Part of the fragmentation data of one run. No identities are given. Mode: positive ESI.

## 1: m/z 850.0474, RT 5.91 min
#质荷比;相对强度
221.078;89
228.910;253
256.939;90
325.207;112
340.929;96
348.990;87
481.953;87
501.004;92
522.235;87
543.973;112
545.970;101
563.914;163
563.972;201
594.445;90
636.357;125
675.991;396
807.802;127
807.844;92
807.999;1000
808.896;130
809.005;282
850.043;881

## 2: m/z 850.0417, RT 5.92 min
#质荷比;相对强度
206.931;71
206.994;84
221.093;95
246.923;109
251.916;84
258.949;71
289.946;94
299.898;91
337.089;75
337.135;94
365.987;72
411.945;76
460.983;86
523.963;65
543.963;78
567.032;80
675.963;158
807.775;116
807.999;1000
808.956;88
809.000;117
850.040;326

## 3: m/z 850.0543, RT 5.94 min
#质荷比;相对强度
236.953;156
243.011;110
245.907;152
248.897;97
289.947;99
319.936;110
322.916;109
365.127;95
365.976;126
409.044;103
411.941;97
523.935;122
563.956;173
570.330;95
583.959;97
675.989;189
676.983;211
807.997;1000
808.999;318
809.998;137
831.170;130
850.044;682

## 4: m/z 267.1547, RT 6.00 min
#质荷比;相对强度
207.140;351
251.206;1000
265.103;404

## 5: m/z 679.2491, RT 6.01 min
#质荷比;相对强度
337.105;717
338.106;54
365.063;47
365.135;1000
366.141;192
367.143;62

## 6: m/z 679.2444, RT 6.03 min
#质荷比;相对强度
337.102;532
338.102;62
365.135;1000
366.064;43
366.139;194

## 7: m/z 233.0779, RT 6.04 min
#质荷比;相对强度
105.032;1000
160.976;192
160.989;184
163.073;320
191.026;167
209.059;329
211.003;150

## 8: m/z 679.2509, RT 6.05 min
#质荷比;相对强度
337.103;479
338.104;75
339.117;30
365.063;70
365.137;1000
366.130;178
367.152;46

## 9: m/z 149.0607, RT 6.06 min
#质荷比;相对强度
104.997;195
105.026;421
149.062;1000

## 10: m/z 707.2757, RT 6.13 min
#质荷比;相对强度
197.009;53
236.147;61
243.099;47
285.027;32
326.128;44
335.913;57
337.081;44
337.108;81
365.065;121
365.135;1000
366.096;57
366.132;219
367.143;60
407.094;37
408.053;48
409.064;80
413.242;51
427.865;52
447.843;44
669.001;46
705.120;55

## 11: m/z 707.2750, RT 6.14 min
#质荷比;相对强度
161.978;80
285.038;114
312.961;95
337.107;115
339.291;60
365.008;77
365.073;159
365.131;1000
366.097;54
366.135;329
367.116;96
393.126;63
405.965;96
408.059;70
409.056;89
417.078;74
427.196;73
432.886;68
433.039;61
447.085;79
576.975;92
705.165;100

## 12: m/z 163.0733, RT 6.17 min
#质荷比;相对强度
105.033;588
163.076;1000

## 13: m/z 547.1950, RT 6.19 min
#质荷比;相对强度
160.986;64
233.047;66
233.079;287
245.917;92
247.938;70
331.191;92
336.383;126
337.024;51
337.103;1000
338.007;45
338.040;98
338.109;360
339.076;49
339.120;96
339.233;92
424.490;109
438.974;49
463.956;66
525.364;72
526.987;100
539.999;98

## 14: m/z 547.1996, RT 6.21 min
#质荷比;相对强度
167.021;112
233.086;107
243.045;114
293.114;76
299.186;81
323.043;34
337.005;70
337.099;1000
338.085;172
338.112;449
354.206;90
476.798;40
484.101;87
498.297;65
513.173;83

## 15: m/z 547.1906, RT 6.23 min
#质荷比;相对强度
233.074;185
234.076;49
261.109;43
311.184;30
313.204;81
333.870;98
336.994;44
337.032;51
337.059;88
337.104;1000
338.085;299
339.093;87
388.089;55
394.934;58
398.908;33
444.328;115
453.957;58
504.192;66
522.168;51
526.541;68

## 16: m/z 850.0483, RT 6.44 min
#质荷比;相对强度
245.915;75
257.950;82
299.918;70
338.096;75
359.900;70
392.162;73
451.973;82
482.009;73
504.021;96
517.076;93
523.938;76
563.973;117
590.104;90
676.004;128
737.028;70
807.879;244
808.005;1000
808.843;78
808.956;99
809.041;85
810.013;96
850.050;369

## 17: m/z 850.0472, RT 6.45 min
#质荷比;相对强度
125.105;111
239.952;81
243.939;81
245.915;68
288.979;65
317.924;97
391.949;69
431.948;74
437.294;107
451.947;65
538.298;89
543.941;67
543.978;112
563.856;71
564.961;72
675.961;88
675.995;100
694.006;83
807.842;118
807.999;1000
809.014;165
850.047;708

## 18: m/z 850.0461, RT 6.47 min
#质荷比;相对强度
161.029;90
226.922;126
267.944;92
276.938;92
285.000;108
289.068;99
359.966;117
451.937;176
451.972;126
461.992;101
552.979;93
563.963;174
675.966;183
694.010;124
696.002;117
696.985;99
807.845;92
808.009;1000
808.985;260
809.018;169
811.492;145
850.037;675

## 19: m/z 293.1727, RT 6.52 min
#质荷比;相对强度
150.025;611
181.035;1000
220.879;806
229.984;361
234.083;458
248.007;833
266.859;486
271.012;709
274.091;597
278.020;903
288.106;639

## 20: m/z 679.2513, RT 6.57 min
#质荷比;相对强度
337.029;34
337.102;540
338.104;110
339.109;31
365.134;1000
366.139;139
367.149;67

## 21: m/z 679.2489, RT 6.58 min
#质荷比;相对强度
337.055;80
337.104;575
338.104;86
365.134;1000
366.138;189
367.137;71

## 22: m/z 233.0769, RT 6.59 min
#质荷比;相对强度
159.109;217
163.070;163
233.073;1000

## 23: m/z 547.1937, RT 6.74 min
#质荷比;相对强度
74.911;100
89.056;109
156.980;104
191.044;120
233.078;372
313.147;41
315.076;100
330.063;125
337.103;1000
337.701;34
338.080;170
338.104;179
339.221;122
485.165;88
485.206;82
509.017;84
509.225;77

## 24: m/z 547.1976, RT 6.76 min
#质荷比;相对强度
116.112;40
233.007;56
233.083;116
260.025;53
261.117;101
309.201;106
331.213;94
336.819;127
337.102;1000
338.103;134
339.057;94
339.124;76
365.135;73
406.994;71
408.009;129
444.890;91
459.272;89
504.325;53
515.240;78
530.176;152

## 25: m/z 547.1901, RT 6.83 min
#质荷比;相对强度
197.034;147
233.064;327
234.121;87
236.152;98
279.035;118
337.006;95
337.036;150
337.107;1000
338.105;518
345.956;237
399.201;127
505.081;110
544.034;46

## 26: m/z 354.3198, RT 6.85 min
#质荷比;相对强度
97.103;143
134.018;150
149.074;147
149.088;200
153.091;180
176.994;130
233.078;97
286.001;153
287.242;183
311.271;120
313.278;100
315.287;157
331.308;1000
331.363;70
332.219;113
332.302;293
332.979;133
333.280;133
349.292;133
349.331;237
350.297;157
352.125;137

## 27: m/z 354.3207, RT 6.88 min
#质荷比;相对强度
95.019;139
121.069;153
247.063;171
251.068;167
263.026;135
286.998;153
294.993;142
297.041;139
313.205;89
313.236;253
313.287;182
328.981;149
331.304;1000
332.146;228
332.269;89
332.319;93

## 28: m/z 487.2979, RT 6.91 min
#质荷比;相对强度
163.083;99
197.021;217
261.110;113
262.978;116
263.047;400
264.053;111
283.059;116
306.020;181
319.085;207
320.044;123
320.123;272
375.126;166
375.175;499
376.174;159
428.064;101
431.182;183
431.227;1000
432.198;96
432.230;239
456.163;145
469.096;87
487.291;795

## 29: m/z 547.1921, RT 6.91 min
#质荷比;相对强度
111.092;94
160.992;87
233.067;96
249.044;172
263.050;89
266.291;87
266.985;109
319.090;106
320.093;96
337.055;81
337.100;1000
338.107;406
339.105;91
365.141;85
375.100;96
375.183;328
467.214;83
487.236;130
487.295;438
488.298;166
505.281;94
509.281;87

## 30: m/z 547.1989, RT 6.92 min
#质荷比;相对强度
233.080;166
262.993;57
263.011;82
263.043;69
264.064;60
319.094;188
320.910;63
336.971;57
337.025;60
337.103;1000
338.106;125
339.116;75
375.150;73
375.179;174
376.159;95
428.272;90
431.224;181
487.281;267
488.239;66
488.309;162
489.314;70
509.290;95

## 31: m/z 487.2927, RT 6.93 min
#质荷比;相对强度
169.141;83
262.951;123
263.030;347
263.045;312
264.038;125
265.020;61
319.107;634
320.065;94
339.170;78
369.980;109
375.106;75
375.178;1000
376.183;252
377.191;97
431.076;95
431.143;73
431.235;927
432.231;220
440.788;54
462.067;62
468.334;68
487.291;564

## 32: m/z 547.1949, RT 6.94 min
#质荷比;相对强度
211.008;113
233.080;322
234.091;107
237.114;138
263.052;172
267.165;111
319.099;169
337.060;207
337.105;1000
338.047;98
338.087;169
338.111;352
339.113;119
375.177;418
393.166;184
431.242;161
449.223;94
487.255;247
487.288;211
488.313;297
509.264;165
545.307;90

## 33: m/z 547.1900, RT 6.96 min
#质荷比;相对强度
189.171;125
215.022;89
233.079;225
235.094;78
263.039;140
264.053;130
319.115;121
320.098;67
331.217;89
337.051;270
337.101;1000
338.083;71
338.104;80
339.101;76
375.162;112
433.188;97
463.077;73
487.189;89
487.293;266
509.252;132
513.174;84
544.979;97

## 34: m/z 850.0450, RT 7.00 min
#质荷比;相对强度
175.991;92
222.876;100
228.886;102
228.922;90
245.924;74
251.127;117
308.970;102
359.949;107
373.131;116
378.815;85
411.948;81
434.076;92
493.004;85
547.199;76
675.966;105
676.008;119
785.329;85
807.817;111
807.990;1000
809.012;204
832.185;111
850.038;447

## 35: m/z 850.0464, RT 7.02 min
#质荷比;相对强度
179.069;111
184.078;99
236.965;138
248.906;141
250.905;111
272.980;126
299.863;101
319.935;155
336.982;109
365.121;99
391.161;111
534.986;103
543.967;101
610.271;107
676.015;212
807.812;113
807.905;415
808.008;1000
808.922;143
808.958;151
809.001;184
850.042;490

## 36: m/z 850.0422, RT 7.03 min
#质荷比;相对强度
227.891;103
236.970;90
245.934;105
328.950;115
337.114;301
340.908;119
361.048;90
451.943;130
453.071;138
532.944;100
543.970;105
583.974;98
592.015;174
655.883;201
675.958;303
766.943;109
769.368;119
807.884;165
807.995;1000
808.945;241
809.162;94
810.021;140

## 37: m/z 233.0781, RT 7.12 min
#质荷比;相对强度
105.035;106
233.081;1000

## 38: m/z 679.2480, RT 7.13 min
#质荷比;相对强度
337.102;471
338.068;78
338.108;142
365.059;40
365.134;1000
366.137;229

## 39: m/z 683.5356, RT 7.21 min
#质荷比;相对强度
186.950;50
255.142;30
331.220;31
337.100;149
338.103;178
339.114;33
340.091;36
353.174;76
353.204;90
353.263;1000
354.268;321
355.274;54
365.135;150
366.144;137
367.073;44
367.139;86
386.162;30
625.406;31

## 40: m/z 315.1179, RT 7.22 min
#质荷比;相对强度
148.991;89
149.057;1000
149.097;50
150.061;230
260.069;44
283.021;41
313.269;134

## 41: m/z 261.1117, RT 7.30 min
#质荷比;相对强度
128.060;116
261.110;1000

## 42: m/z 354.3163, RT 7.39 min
#质荷比;相对强度
79.023;129
95.008;124
95.022;159
96.086;45
117.063;83
129.075;174
163.085;129
229.179;136
233.054;134
289.150;71
293.246;106
296.271;136
313.294;162
331.302;1000
332.311;139
333.837;58
350.262;146
350.319;124
354.317;518

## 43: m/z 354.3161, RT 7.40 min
#质荷比;相对强度
175.069;139
207.173;240
217.196;159
223.242;168
253.113;178
295.265;87
313.216;255
313.274;168
313.305;370
331.221;183
331.293;202
331.322;212
332.298;255
352.273;58
354.315;1000

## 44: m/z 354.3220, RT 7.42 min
#质荷比;相对强度
101.042;128
107.057;168
145.100;252
153.158;107
218.907;148
285.274;164
291.013;134
313.273;144
313.303;225
314.323;185
320.009;107
330.070;188
331.145;164
331.213;161
331.304;1000
331.711;114
332.297;325
333.298;107
334.031;158
338.327;312
350.321;81

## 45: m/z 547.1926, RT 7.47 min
#质荷比;相对强度
195.943;47
203.952;98
233.073;119
267.128;154
311.136;122
336.947;148
337.099;1000
337.322;50
338.054;134
338.097;101
339.133;89
350.900;229
353.232;134
365.137;107
509.248;71
511.065;33

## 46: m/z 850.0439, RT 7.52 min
#质荷比;相对强度
165.939;182
184.061;164
236.915;173
297.925;148
319.889;194
365.076;167
369.135;151
451.957;303
563.966;185
606.294;146
653.192;142
675.846;188
675.942;303
675.982;352
693.999;191
695.969;139
807.923;361
807.989;1000
808.923;148
809.008;364
809.230;139
850.042;573

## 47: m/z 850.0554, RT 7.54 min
#质荷比;相对强度
239.087;74
247.941;67
248.912;98
250.885;85
319.924;101
319.958;92
338.089;89
359.966;77
372.731;70
415.279;83
447.958;70
451.934;71
523.942;73
535.400;83
543.972;183
563.974;159
586.952;79
807.985;1000
809.033;147
809.078;76
811.046;80
850.048;416

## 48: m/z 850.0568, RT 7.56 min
#质荷比;相对强度
194.003;109
227.921;102
236.959;98
245.923;87
246.919;84
248.933;75
269.920;89
299.914;160
308.072;87
323.934;85
410.019;122
506.307;91
536.215;95
584.972;95
675.839;156
675.944;229
676.000;138
807.934;155
807.992;1000
808.998;140
809.040;156
850.061;422

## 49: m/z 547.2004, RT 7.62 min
#质荷比;相对强度
153.986;143
212.135;128
233.085;380
233.999;91
244.849;70
304.162;96
311.189;120
313.210;99
337.040;284
337.098;1000
338.116;164
365.119;96
365.144;112
417.107;104

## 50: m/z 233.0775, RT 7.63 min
#质荷比;相对强度
197.130;139
233.078;1000

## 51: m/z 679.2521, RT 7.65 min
#质荷比;相对强度
337.103;477
338.100;77
365.135;1000
366.134;200

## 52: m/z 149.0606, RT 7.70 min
#质荷比;相对强度
105.024;142
105.612;39
149.063;1000

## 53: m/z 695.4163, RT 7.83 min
#质荷比;相对强度
236.153;61
309.161;52
333.170;33
335.173;35
336.993;36
337.040;103
337.103;1000
338.112;143
365.141;81
551.189;38

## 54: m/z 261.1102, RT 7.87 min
#质荷比;相对强度
125.095;32
261.107;1000

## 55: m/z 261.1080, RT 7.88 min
#质荷比;相对强度
184.895;1000

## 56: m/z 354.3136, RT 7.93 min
#质荷比;相对强度
95.019;94
99.064;143
121.067;73
121.111;94
288.019;141
295.265;79
298.987;141
313.294;168
314.297;145
331.303;646
331.908;87
332.244;51
332.307;213
333.241;109
336.753;64
349.326;143
354.313;1000

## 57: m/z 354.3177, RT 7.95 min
#质荷比;相对强度
75.026;127
95.017;90
100.069;94
111.045;109
113.077;97
127.103;105
131.090;169
147.070;94
162.086;107
193.201;79
235.970;90
243.199;81
289.024;110
297.295;86
313.303;135
315.195;71
317.073;81
331.306;760
332.263;88
332.307;298
333.284;112
354.314;1000

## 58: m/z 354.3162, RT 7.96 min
#质荷比;相对强度
96.021;92
118.080;130
125.121;116
131.093;110
147.078;154
153.075;114
159.109;59
167.112;123
181.132;108
200.773;147
207.146;116
294.282;123
313.233;66
313.268;112
313.297;46
314.302;105
331.144;94
331.293;472
332.295;180
332.329;178
351.325;145
354.319;1000

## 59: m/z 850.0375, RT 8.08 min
#质荷比;相对强度
173.030;102
227.916;176
233.914;93
237.932;135
256.227;151
295.964;162
299.923;102
337.090;217
355.985;162
359.939;104
675.920;194
675.954;126
676.006;95
681.231;95
696.010;113
729.430;93
806.228;111
807.812;158
807.939;386
808.001;1000
809.003;194
810.015;115

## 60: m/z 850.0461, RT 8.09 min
#质荷比;相对强度
85.024;162
212.919;123
248.902;117
297.834;117
319.918;141
337.098;318
338.079;147
339.111;177
359.963;165
360.933;159
365.127;288
390.941;144
543.825;138
558.695;123
563.995;258
675.955;123
676.005;180
693.975;150
807.753;141
807.997;1000
809.014;318
850.035;859

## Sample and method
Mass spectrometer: maXis
Method: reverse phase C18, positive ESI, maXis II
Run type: blank
Title: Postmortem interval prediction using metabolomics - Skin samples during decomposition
